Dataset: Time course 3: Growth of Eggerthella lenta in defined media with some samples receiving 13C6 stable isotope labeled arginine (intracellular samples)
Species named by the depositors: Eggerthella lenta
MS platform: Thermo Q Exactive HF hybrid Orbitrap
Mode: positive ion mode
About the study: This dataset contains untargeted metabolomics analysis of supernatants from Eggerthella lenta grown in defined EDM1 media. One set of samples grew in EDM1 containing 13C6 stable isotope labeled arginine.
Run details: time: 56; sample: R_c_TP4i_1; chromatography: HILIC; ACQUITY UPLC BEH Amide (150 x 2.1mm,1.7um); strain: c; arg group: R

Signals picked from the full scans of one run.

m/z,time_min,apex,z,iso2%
114.9352,4.55,4.8e4,-,-
213.9744,4.55,4.6e4,-,-
137.1076,4.55,3.8e4,-,-
336.3114,4.55,3.6e4,-,-
139.9927,4.55,3.2e4,-,-
320.8839,4.55,3.1e4,-,-
433.8195,4.56,2.9e5,-,-
125.0711,4.56,2.9e5,-,-
329.9186,4.56,2.2e5,-,-
215.1052,4.56,1.1e5,-,-
183.0320,4.56,7.2e4,-,-
74.1086,4.56,7.0e4,-,-
192.1235,4.56,6.1e4,-,-
141.9722,4.56,5.4e4,-,-
187.9814,4.56,5.0e4,-,-
90.0915,4.56,4.5e4,-,-
99.0918,4.56,4.4e4,-,-
158.0350,4.56,3.8e4,-,-
144.1134,4.56,3.6e4,-,-
145.9895,4.56,3.1e4,-,-
214.0637,4.57,1.6e5,-,-
122.0966,4.57,1.6e5,-,-
214.1192,4.57,1.3e5,-,-
158.0243,4.57,1.2e5,-,-
196.1560,4.57,9.4e4,-,-
277.8604,4.57,5.2e4,-,-
141.9443,4.57,4.7e4,-,-
119.9753,4.57,3.9e4,-,-
159.1494,4.57,3.2e4,-,-
214.1224,4.58,6.9e4,-,-
214.0529,4.58,6.7e4,-,-
187.0169,4.58,4.8e4,-,-
193.1696,4.58,4.5e4,-,-
173.1284,4.58,3.3e4,-,-
183.0066,4.58,3.1e4,-,-
97.9651,4.59,4.6e4,-,-
198.1237,4.59,3.2e4,-,-
139.9988,4.60,1.4e5,-,-
168.9199,4.60,3.6e4,-,-
142.4352,4.60,3.4e4,-,-
93.0404,4.60,3.2e4,-,-
228.2323,4.61,5.9e4,-,-
303.9042,4.62,1.3e5,-,-
99.0138,4.62,9.0e4,-,-
141.9292,4.62,8.5e4,-,-
198.1741,4.62,6.3e4,-,-
176.9598,4.62,4.4e4,-,-
100.0777,4.62,4.3e4,-,-
130.1592,4.63,4.2e5,1,-
289.8892,4.63,4.0e5,-,-
100.9321,4.63,3.1e5,-,-
264.8733,4.63,2.1e5,-,-
182.1905,4.63,1.6e5,-,-
192.1599,4.63,1.5e5,-,-
291.8846,4.63,1.5e5,-,-
332.9116,4.63,1.1e5,-,-
214.9772,4.63,9.9e4,-,-
213.2079,4.63,9.8e4,-,-
113.0711,4.63,8.0e4,-,-
183.0297,4.63,7.6e4,-,-
60.0576,4.63,7.4e4,-,-
407.8235,4.63,6.1e4,-,-
135.1018,4.63,5.2e4,-,-
651.6801,4.63,4.3e4,-,-
99.9692,4.63,4.2e4,-,-
196.1449,4.63,3.8e4,-,-
197.9800,4.63,3.4e4,-,-
274.2742,4.64,2.0e5,1,-
214.1156,4.64,1.3e5,-,-
105.0700,4.64,6.0e4,-,-
137.9986,4.64,5.6e4,-,-
314.0143,4.64,4.2e4,-,-
169.1702,4.64,4.2e4,-,-
156.1499,4.64,4.2e4,-,-
218.0912,4.64,3.9e4,-,-
437.7968,4.64,3.5e4,-,-
210.1849,4.64,3.5e4,-,-
141.9535,4.65,2.9e5,-,-
159.0267,4.65,5.7e4,-,-
161.9734,4.65,3.7e4,-,-
80.0496,4.65,3.5e4,-,-
184.1337,4.65,3.4e4,-,-
344.2282,4.65,3.1e4,-,-
214.1448,4.66,2.2e5,1,-
214.1336,4.66,4.7e4,-,-
201.8654,4.66,4.0e4,-,-
108.5176,4.67,3.3e4,-,-
214.0529,4.68,6.4e4,-,-
214.1288,4.68,5.8e4,-,-
133.9600,4.69,3.6e4,-,-
214.1490,4.70,2.4e5,-,-
78.0421,4.70,4.4e4,-,-
117.0741,4.70,3.8e4,-,-
214.0569,4.71,7.2e4,-,-
177.9800,4.71,4.8e4,-,-
137.9985,4.71,3.8e4,-,-
214.0706,4.72,3.1e5,-,-
392.7926,4.72,1.6e5,-,-
356.2435,4.72,9.6e4,-,-
196.1835,4.72,9.5e4,-,-
